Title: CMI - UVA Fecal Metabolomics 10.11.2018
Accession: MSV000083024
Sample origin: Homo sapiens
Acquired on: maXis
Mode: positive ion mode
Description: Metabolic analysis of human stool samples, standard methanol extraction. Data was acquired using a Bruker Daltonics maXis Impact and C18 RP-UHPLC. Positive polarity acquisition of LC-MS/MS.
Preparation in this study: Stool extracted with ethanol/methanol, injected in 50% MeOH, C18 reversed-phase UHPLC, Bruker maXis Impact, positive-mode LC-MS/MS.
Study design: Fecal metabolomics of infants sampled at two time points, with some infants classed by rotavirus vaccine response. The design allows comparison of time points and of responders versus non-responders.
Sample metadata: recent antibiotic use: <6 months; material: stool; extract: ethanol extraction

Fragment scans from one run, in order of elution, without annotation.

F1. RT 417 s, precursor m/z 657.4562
657.454 = 10000;
655.493 = 392;
655.429 = 515;
654.397 = 322;
595.402 = 283;
570.433 = 283;
469.342 = 328;
289.166 = 302;
213.132 = 315;
125.094 = 457

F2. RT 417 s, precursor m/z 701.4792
701.484 = 10000;
699.486 = 530;
698.414 = 426;
681.287 = 405;
401.900 = 321;
360.176 = 656;
227.125 = 356;
223.139 = 349;
201.115 = 377;
179.143 = 307

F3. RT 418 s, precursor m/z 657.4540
657.459 = 10000;
654.394 = 228;
489.241 = 235;
471.243 = 463;
469.332 = 284;
455.377 = 250;
425.326 = 246;
189.168 = 300;
179.108 = 250;
163.111 = 281

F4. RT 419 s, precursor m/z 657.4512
657.457 = 10000;
655.444 = 631;
654.400 = 553;
471.240 = 408;
433.193 = 519;
323.193 = 458;
267.123 = 424;
219.173 = 525;
163.112 = 709;
107.048 = 564

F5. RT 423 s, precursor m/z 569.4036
569.404 = 10000;
566.336 = 602;
565.491 = 312;
366.142 = 312;
301.302 = 305;
269.204 = 284;
213.108 = 305;
171.043 = 291;
124.085 = 305;
99.080 = 326

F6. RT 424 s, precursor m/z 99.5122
98.009 = 1533;
97.009 = 10000;
89.001 = 1514;
88.002 = 2700;
83.997 = 695

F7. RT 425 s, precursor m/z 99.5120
98.005 = 1428;
97.009 = 10000;
89.002 = 3342;
88.004 = 6294;
78.999 = 3098;
76.932 = 775

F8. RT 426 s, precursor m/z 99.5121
97.008 = 10000;
96.011 = 853;
89.002 = 1432;
88.117 = 432;
88.005 = 4075;
79.995 = 895;
78.998 = 873

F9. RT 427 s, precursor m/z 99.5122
98.004 = 3589;
97.010 = 7236;
93.000 = 997;
89.001 = 2136;
88.003 = 10000;
83.996 = 1140;
78.999 = 4758

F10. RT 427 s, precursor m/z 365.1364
365.138 = 10000;
363.180 = 709;
267.090 = 1744;
213.019 = 536;
189.007 = 1302;
170.997 = 557;
153.994 = 615;
142.998 = 919;
140.985 = 753;
128.987 = 564

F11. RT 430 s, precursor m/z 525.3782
525.378 = 10000;
523.309 = 456;
344.057 = 297;
292.099 = 338;
266.983 = 304;
167.068 = 304;
143.072 = 324;
91.052 = 297;
87.045 = 331;
83.048 = 283

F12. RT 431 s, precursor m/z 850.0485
850.047 = 1438;
809.037 = 964;
809.015 = 915;
807.996 = 10000;
675.980 = 842;
563.981 = 989;
543.956 = 727;
245.939 = 743;
232.921 = 637;
227.926 = 874

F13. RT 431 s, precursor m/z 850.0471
850.055 = 1267;
809.012 = 2102;
808.000 = 10000;
693.988 = 548;
675.990 = 737;
451.954 = 566;
299.928 = 997;
247.928 = 980;
245.938 = 557;
228.910 = 674

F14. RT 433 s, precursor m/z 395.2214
367.203 = 10000;
349.190 = 9253;
331.182 = 6968;
313.171 = 2374;
189.003 = 1958;
174.991 = 2184;
173.011 = 2114;
170.993 = 2253;
158.995 = 1976;
140.990 = 2512

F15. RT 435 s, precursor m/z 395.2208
369.194 = 3081;
367.199 = 10000;
349.190 = 7466;
331.178 = 6411;
313.167 = 2866;
189.007 = 4290;
174.990 = 5713;
170.995 = 2495;
157.017 = 2886;
116.975 = 3333

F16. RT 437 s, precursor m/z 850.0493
850.043 = 1470;
808.998 = 2144;
808.003 = 10000;
675.988 = 1076;
655.974 = 831;
563.965 = 822;
299.925 = 927;
246.914 = 989;
245.937 = 1216;
227.926 = 1006

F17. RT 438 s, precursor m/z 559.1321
559.133 = 10000;
373.102 = 818;
301.060 = 873;
300.065 = 614;
266.018 = 846;
226.045 = 887;
225.040 = 778;
223.063 = 778;
200.117 = 627;
191.003 = 627

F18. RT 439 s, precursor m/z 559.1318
559.134 = 10000;
557.419 = 694;
539.301 = 668;
357.067 = 643;
301.060 = 643;
300.061 = 758;
225.058 = 1516;
223.068 = 1362;
193.000 = 810;
111.082 = 912

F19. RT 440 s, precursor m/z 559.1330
559.130 = 10000;
373.103 = 912;
352.320 = 816;
337.113 = 976;
227.040 = 928;
207.035 = 736;
194.996 = 960;
191.004 = 832;
157.066 = 656;
89.064 = 784

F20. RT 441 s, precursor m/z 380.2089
357.189 = 8491;
341.180 = 5645;
339.186 = 9868;
337.165 = 6758;
205.023 = 5469;
199.028 = 5820;
189.008 = 10000;
185.012 = 5156;
174.991 = 7598;
130.998 = 6265

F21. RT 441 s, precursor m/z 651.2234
649.441 = 608;
649.406 = 647;
648.934 = 520;
648.426 = 843;
545.291 = 549;
338.104 = 2196;
337.104 = 10000;
154.055 = 471;
145.108 = 510;
134.095 = 578

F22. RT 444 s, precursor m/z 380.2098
357.193 = 10000;
339.184 = 8203;
337.169 = 6665;
199.029 = 6558;
199.000 = 3296;
189.003 = 7910;
174.989 = 6958;
170.993 = 5093;
145.019 = 3479;
131.002 = 6958

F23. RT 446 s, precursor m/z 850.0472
809.001 = 1044;
807.999 = 10000;
675.977 = 1908;
523.365 = 663;
451.958 = 719;
248.919 = 1063;
246.917 = 525;
227.928 = 669;
212.917 = 763;
185.948 = 651

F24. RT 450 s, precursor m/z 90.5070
88.021 = 3784;
88.001 = 10000;
87.002 = 4729;
78.999 = 9326

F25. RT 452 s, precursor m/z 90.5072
88.004 = 10000;
79.005 = 3354

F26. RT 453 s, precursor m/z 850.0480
809.004 = 1428;
808.000 = 10000;
675.974 = 983;
563.966 = 1361;
299.928 = 823;
248.916 = 936;
246.922 = 930;
245.937 = 651;
227.925 = 923;
175.989 = 777

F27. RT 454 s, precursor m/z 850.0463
808.993 = 1782;
807.997 = 10000;
693.977 = 779;
675.984 = 2964;
543.965 = 741;
523.959 = 751;
337.104 = 1530;
319.932 = 919;
245.939 = 1069;
227.923 = 975

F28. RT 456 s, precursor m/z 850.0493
850.046 = 710;
809.019 = 1451;
808.000 = 10000;
695.976 = 734;
675.992 = 1307;
543.960 = 893;
297.931 = 1005;
245.938 = 1547;
236.962 = 1069;
234.965 = 638

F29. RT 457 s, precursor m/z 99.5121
98.008 = 2241;
97.009 = 10000;
89.002 = 1890;
88.005 = 2426;
78.998 = 1204

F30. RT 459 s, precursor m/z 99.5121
98.006 = 2263;
97.090 = 555;
97.010 = 10000;
95.129 = 1029;
89.002 = 1626;
88.104 = 411;
88.004 = 8149;
86.016 = 967;
78.996 = 905

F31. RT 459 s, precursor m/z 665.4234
665.426 = 10000;
663.464 = 1271;
663.416 = 608;
644.588 = 505;
524.505 = 645;
409.182 = 580;
351.229 = 561;
192.797 = 505;
117.095 = 785;
81.066 = 514

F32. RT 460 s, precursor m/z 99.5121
98.007 = 1045;
97.010 = 10000;
89.002 = 1530;
88.004 = 2937;
78.998 = 469

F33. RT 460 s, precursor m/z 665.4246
665.428 = 10000;
663.484 = 1179;
663.449 = 949;
662.467 = 802;
505.356 = 966;
338.884 = 802;
312.289 = 1097;
193.770 = 900;
171.103 = 1816;
93.070 = 851

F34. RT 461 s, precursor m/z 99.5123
98.006 = 1263;
97.009 = 10000;
93.002 = 484;
92.947 = 413;
89.001 = 1311;
88.005 = 4534;
83.996 = 614;
78.999 = 2515

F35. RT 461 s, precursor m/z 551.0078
549.372 = 6362;
537.997 = 3689;
536.997 = 3743;
527.999 = 3743;
480.991 = 6099;
471.985 = 6045;
119.085 = 3262;
117.963 = 3208;
115.963 = 10000;
95.010 = 5400

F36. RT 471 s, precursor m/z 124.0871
124.087 = 10000;
116.974 = 3425

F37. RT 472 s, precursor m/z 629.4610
612.454 = 6353;
611.454 = 10000;
483.373 = 4451;
455.370 = 3743;
373.224 = 5420;
355.208 = 6162;
313.274 = 4548;
227.126 = 4419;
83.084 = 3677;
81.070 = 4194

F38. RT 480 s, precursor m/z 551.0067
549.370 = 4954;
536.998 = 4863;
365.147 = 4221;
339.821 = 3945;
245.938 = 4127;
129.071 = 6424;
117.959 = 7800;
115.966 = 10000;
93.019 = 3854;
83.085 = 4954

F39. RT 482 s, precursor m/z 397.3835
397.386 = 10000;
287.280 = 2316;
265.254 = 2211;
215.180 = 4211;
165.164 = 3579;
147.117 = 3474;
135.115 = 2598;
133.100 = 3264;
119.081 = 2456;
95.086 = 2456

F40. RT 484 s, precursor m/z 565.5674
565.572 = 7974;
328.341 = 1311;
327.337 = 3623;
311.312 = 2277;
310.312 = 10000;
309.337 = 1431;
299.306 = 7114;
283.279 = 2932;
282.279 = 6079;
281.295 = 4541

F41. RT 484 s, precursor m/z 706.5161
365.139 = 1847;
184.073 = 10000;
181.050 = 1591;
175.134 = 2529;
166.133 = 1449;
118.094 = 2386;
117.091 = 5312;
108.085 = 8921;
99.081 = 4885;
87.045 = 5200

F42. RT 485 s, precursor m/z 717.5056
563.385 = 2771;
505.333 = 3064;
447.290 = 2172;
389.246 = 2399;
307.286 = 1945;
306.278 = 10000;
233.175 = 1929;
175.129 = 2690;
117.091 = 5220;
81.032 = 2091

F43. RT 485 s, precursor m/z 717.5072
563.373 = 2534;
447.290 = 1355;
389.256 = 2103;
307.282 = 1157;
306.278 = 10000;
215.144 = 1705;
186.125 = 1835;
175.137 = 1565;
99.080 = 3167;
81.031 = 3071

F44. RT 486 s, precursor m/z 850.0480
850.057 = 693;
809.003 = 1110;
808.002 = 10000;
675.979 = 1110;
543.962 = 636;
319.935 = 466;
245.940 = 583;
236.957 = 490;
228.917 = 438;
212.917 = 438

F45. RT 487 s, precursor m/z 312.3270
312.328 = 10000;
237.106 = 679;
181.085 = 718;
155.104 = 583;
149.059 = 9824;
148.961 = 796;
147.089 = 583;
136.094 = 583;
135.099 = 874;
105.044 = 777

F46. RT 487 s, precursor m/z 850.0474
850.044 = 829;
809.005 = 1470;
808.000 = 10000;
675.984 = 1505;
563.967 = 696;
297.964 = 567;
245.937 = 1061;
228.909 = 1510;
227.922 = 1006;
154.998 = 671

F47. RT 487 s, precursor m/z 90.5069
89.001 = 6411;
88.504 = 1196;
88.002 = 10000;
78.998 = 4673

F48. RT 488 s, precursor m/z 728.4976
728.497 = 10000;
680.462 = 325;
563.385 = 295;
471.174 = 288;
429.294 = 317;
337.110 = 362;
331.221 = 303;
199.119 = 399;
184.069 = 443;
117.090 = 517

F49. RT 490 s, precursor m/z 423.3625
423.367 = 10000;
327.277 = 5942;
219.176 = 4717;
205.194 = 4905;
205.156 = 4009;
159.113 = 5283;
147.116 = 4246;
145.101 = 3916;
121.100 = 4763;
93.069 = 3774

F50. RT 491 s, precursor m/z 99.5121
98.008 = 1904;
97.009 = 10000;
96.008 = 981;
89.942 = 615;
89.000 = 3000;
88.069 = 961;
88.003 = 4768;
83.996 = 1366;
79.001 = 1538

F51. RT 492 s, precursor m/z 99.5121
98.005 = 3540;
97.010 = 9868;
88.004 = 10000;
83.997 = 3081;
81.070 = 1082

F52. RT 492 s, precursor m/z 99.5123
98.005 = 2301;
97.010 = 10000;
89.000 = 604;
88.986 = 565;
88.004 = 3560;
79.996 = 951;
78.999 = 2969

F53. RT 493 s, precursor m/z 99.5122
98.007 = 2522;
97.009 = 10000;
91.983 = 986;
89.001 = 986;
88.004 = 7856;
83.999 = 898;
79.000 = 2029

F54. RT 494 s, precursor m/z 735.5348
572.523 = 2791;
282.277 = 2791;
184.074 = 10000;
175.135 = 6226;
166.123 = 2639;
137.104 = 4663;
117.092 = 8066;
115.077 = 4602;
108.087 = 5029;
99.081 = 7915

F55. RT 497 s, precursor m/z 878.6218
861.612 = 878;
860.612 = 1499;
537.505 = 1549;
536.505 = 3296;
519.496 = 502;
518.490 = 1412;
282.280 = 1213;
265.273 = 1459;
264.269 = 10000;
252.270 = 1593

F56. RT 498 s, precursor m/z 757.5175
757.517 = 10000;
755.575 = 257;
416.255 = 244;
331.205 = 244;
215.153 = 274;
186.119 = 274;
184.072 = 1136;
175.135 = 305;
145.102 = 253;
108.087 = 239

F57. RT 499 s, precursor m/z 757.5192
757.518 = 10000;
754.549 = 231;
735.492 = 244;
699.323 = 206;
447.284 = 454;
371.243 = 299;
273.184 = 206;
186.122 = 320;
184.073 = 808;
117.089 = 665

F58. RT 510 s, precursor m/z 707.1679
707.170 = 10000;
429.071 = 878;
366.137 = 889;
365.139 = 1022;
357.066 = 889;
299.079 = 865;
285.008 = 1082;
226.051 = 925;
225.038 = 1082;
184.073 = 1046

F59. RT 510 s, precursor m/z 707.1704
707.169 = 10000;
373.081 = 713;
371.100 = 668;
366.140 = 768;
365.133 = 1581;
282.950 = 713;
268.001 = 835;
209.031 = 735;
184.074 = 2072;
123.046 = 668

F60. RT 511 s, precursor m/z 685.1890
445.116 = 8208;
429.091 = 8540;
371.104 = 9458;
359.029 = 10000;
355.074 = 9873;
299.062 = 8540;
265.018 = 5083;
225.043 = 9375;
223.068 = 5752;
149.044 = 5669

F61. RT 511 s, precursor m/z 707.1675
707.161 = 10000;
374.100 = 2367;
365.134 = 2571;
281.042 = 2000;
236.158 = 1837;
223.061 = 2776;
189.003 = 1796;
184.073 = 3633;
175.144 = 1674;
108.085 = 1714

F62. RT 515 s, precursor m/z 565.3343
565.339 = 10000;
502.380 = 1013;
311.311 = 1266;
310.314 = 9956;
309.326 = 2573;
300.295 = 1097;
299.308 = 3987;
282.282 = 5000;
281.296 = 1371;
78.089 = 1160

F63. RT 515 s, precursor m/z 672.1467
669.464 = 3037;
505.329 = 3333;
447.291 = 3555;
233.178 = 5483;
175.128 = 4963;
166.128 = 7368;
117.092 = 10000;
108.085 = 4629;
99.080 = 7739;
87.045 = 5889

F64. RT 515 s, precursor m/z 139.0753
139.077 = 10000;
133.976 = 503;
121.099 = 1083;
118.962 = 251;
117.022 = 793;
116.976 = 3057

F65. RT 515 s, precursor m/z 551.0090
549.304 = 2291;
536.995 = 2477;
528.980 = 2384;
527.985 = 4583;
472.986 = 3623;
471.990 = 3870;
133.975 = 5234;
117.960 = 6099;
115.964 = 10000;
95.008 = 5234

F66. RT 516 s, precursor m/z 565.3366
565.340 = 10000;
519.345 = 1173;
311.315 = 1654;
310.312 = 4038;
309.328 = 1481;
299.312 = 1423;
282.277 = 7998;
281.292 = 1558;
235.163 = 1077;
179.122 = 1096

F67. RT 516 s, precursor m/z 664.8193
367.263 = 2316;
233.177 = 2354;
199.178 = 2573;
175.136 = 7168;
166.129 = 2869;
137.104 = 2573;
117.090 = 10000;
115.074 = 5439;
108.086 = 5552;
99.079 = 2869

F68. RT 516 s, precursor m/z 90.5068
89.001 = 10000;
79.503 = 9722

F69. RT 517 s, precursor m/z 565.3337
565.336 = 10000;
327.339 = 2747;
310.319 = 4260;
309.326 = 1902;
299.310 = 1990;
283.283 = 1461;
282.283 = 4771;
281.288 = 1109;
252.045 = 933;
109.102 = 1074

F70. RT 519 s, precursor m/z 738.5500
738.547 = 10000;
736.495 = 712;
686.807 = 446;
484.317 = 386;
415.055 = 362;
380.771 = 296;
300.063 = 314;
299.058 = 289;
184.075 = 585;
79.054 = 326

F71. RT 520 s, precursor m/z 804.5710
680.462 = 3545;
679.462 = 6084;
621.416 = 3967;
563.376 = 6895;
505.331 = 5679;
447.295 = 4744;
389.250 = 7568;
175.135 = 4534;
117.092 = 10000;
99.080 = 6348

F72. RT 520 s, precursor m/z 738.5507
738.551 = 10000;
735.520 = 932;
695.495 = 680;
687.466 = 718;
687.130 = 1298;
484.333 = 1058;
433.233 = 894;
249.145 = 680;
215.150 = 945;
184.072 = 844

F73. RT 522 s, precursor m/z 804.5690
621.417 = 6890;
505.338 = 9326;
447.294 = 9565;
389.250 = 6948;
215.144 = 6548;
186.124 = 9165;
157.104 = 8027;
117.092 = 10000;
99.080 = 6265;
81.031 = 8208

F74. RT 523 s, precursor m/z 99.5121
98.007 = 2839;
97.988 = 473;
97.009 = 10000;
92.949 = 797;
89.005 = 448;
88.004 = 2067;
83.996 = 897;
78.998 = 1532

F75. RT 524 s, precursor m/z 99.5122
98.008 = 926;
97.010 = 10000;
92.999 = 483;
89.001 = 2228;
88.039 = 604;
88.004 = 5586;
87.004 = 497;
83.876 = 497

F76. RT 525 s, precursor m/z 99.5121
98.008 = 2262;
97.009 = 10000;
89.002 = 1366;
88.004 = 5420;
78.998 = 997

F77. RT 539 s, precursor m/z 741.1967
429.090 = 2927;
415.040 = 1803;
359.030 = 2532;
355.068 = 2249;
299.063 = 10000;
281.049 = 2878;
239.095 = 2544;
225.043 = 2087;
167.057 = 2661;
149.044 = 2754

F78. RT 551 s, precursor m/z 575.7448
195.146 = 1907;
175.131 = 2013;
137.106 = 2454;
118.096 = 2107;
117.090 = 10000;
115.077 = 3054;
108.086 = 6440;
99.081 = 3467;
87.044 = 3906;
81.031 = 4468

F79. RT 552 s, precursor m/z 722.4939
664.459 = 2559;
663.457 = 10000;
608.401 = 1748;
607.389 = 3914;
495.265 = 7310;
440.210 = 2469;
439.208 = 4153;
383.140 = 2164;
327.078 = 8076;
251.047 = 1476

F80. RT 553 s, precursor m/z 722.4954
685.430 = 2443;
664.457 = 5444;
663.458 = 9800;
607.393 = 2737;
551.331 = 1737;
496.269 = 3433;
495.263 = 10000;
439.207 = 6787;
383.140 = 2969;
327.076 = 4421

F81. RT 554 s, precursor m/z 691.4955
389.248 = 2603;
175.133 = 5356;
166.126 = 2737;
157.120 = 3733;
137.106 = 5117;
117.093 = 10000;
108.085 = 6890;
99.081 = 3496;
87.043 = 3699;
81.030 = 3413

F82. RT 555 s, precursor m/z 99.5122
98.000 = 1354;
97.010 = 10000;
89.002 = 2896;
88.004 = 5938;
79.996 = 1278;
78.998 = 3196

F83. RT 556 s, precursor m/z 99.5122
98.004 = 2903;
97.010 = 10000;
93.003 = 712;
89.001 = 917;
88.003 = 9478;
83.050 = 656;
82.068 = 1049;
79.000 = 1517

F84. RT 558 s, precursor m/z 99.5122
98.000 = 1451;
97.956 = 823;
97.009 = 10000;
93.059 = 765;
92.944 = 667;
89.000 = 804;
88.004 = 5234;
83.995 = 902;
80.973 = 726;
79.001 = 765

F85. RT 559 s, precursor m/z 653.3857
653.391 = 7778;
337.104 = 10000;
312.299 = 1066;
311.295 = 1235;
282.277 = 1145;
265.267 = 2222;
264.269 = 2783;
252.270 = 1785;
121.099 = 988;
79.054 = 1426

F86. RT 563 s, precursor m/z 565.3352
565.334 = 10000;
485.049 = 553;
315.139 = 768;
310.308 = 1433;
309.329 = 870;
282.281 = 1433;
281.292 = 532;
264.270 = 1484;
247.945 = 522;
183.062 = 522

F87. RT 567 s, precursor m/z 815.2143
356.069 = 2837;
355.073 = 10000;
300.062 = 3225;
299.061 = 8896;
281.052 = 2717;
266.999 = 2747;
265.016 = 2134;
240.101 = 2075;
239.098 = 3462;
225.045 = 3687

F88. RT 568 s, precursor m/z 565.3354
565.337 = 10000;
563.309 = 658;
310.315 = 1592;
283.289 = 849;
282.279 = 510;
197.076 = 488;
184.068 = 775;
169.107 = 573;
155.032 = 573;
141.165 = 510

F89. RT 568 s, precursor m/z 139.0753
139.075 = 10000;
126.968 = 1194;
121.099 = 648;
119.955 = 762;
118.966 = 532;
116.974 = 561;
115.965 = 590;
98.961 = 518;
98.060 = 475;
97.066 = 1410

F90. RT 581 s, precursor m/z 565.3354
565.339 = 10000;
493.261 = 795;
327.346 = 756;
326.274 = 667;
310.313 = 1820;
283.277 = 974;
282.281 = 961;
266.285 = 602;
265.249 = 782;
126.029 = 961

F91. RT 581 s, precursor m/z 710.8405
447.294 = 3804;
365.131 = 3257;
273.185 = 3467;
186.119 = 2354;
137.106 = 4663;
117.092 = 10000;
115.077 = 4014;
108.086 = 6011;
99.082 = 4224;
81.032 = 3591

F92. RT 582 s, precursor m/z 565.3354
565.338 = 10000;
558.951 = 486;
525.919 = 515;
365.143 = 573;
327.335 = 583;
319.216 = 496;
310.311 = 1614;
282.282 = 952;
132.101 = 739;
79.053 = 641

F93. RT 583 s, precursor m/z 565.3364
565.330 = 10000;
550.562 = 467;
310.312 = 1584;
282.283 = 1691;
265.255 = 475;
165.068 = 440;
155.030 = 396;
111.078 = 449;
95.084 = 590;
93.069 = 440

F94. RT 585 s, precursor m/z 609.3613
609.363 = 10000;
606.622 = 764;
266.287 = 1137;
175.133 = 2018;
137.106 = 525;
117.089 = 781;
115.076 = 671;
108.086 = 665;
99.079 = 752;
87.042 = 624

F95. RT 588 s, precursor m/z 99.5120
98.003 = 3152;
97.011 = 7090;
93.002 = 2605;
89.001 = 7090;
88.004 = 10000;
79.997 = 2303;
78.998 = 4971

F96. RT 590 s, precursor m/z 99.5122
98.002 = 1858;
97.009 = 10000;
89.000 = 2600;
88.005 = 4333;
83.996 = 1425;
79.000 = 1022

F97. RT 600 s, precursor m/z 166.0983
166.098 = 7456;
149.137 = 982;
129.973 = 945;
124.086 = 10000;
118.063 = 1455;
102.952 = 1455;
84.044 = 2764;
83.061 = 2363
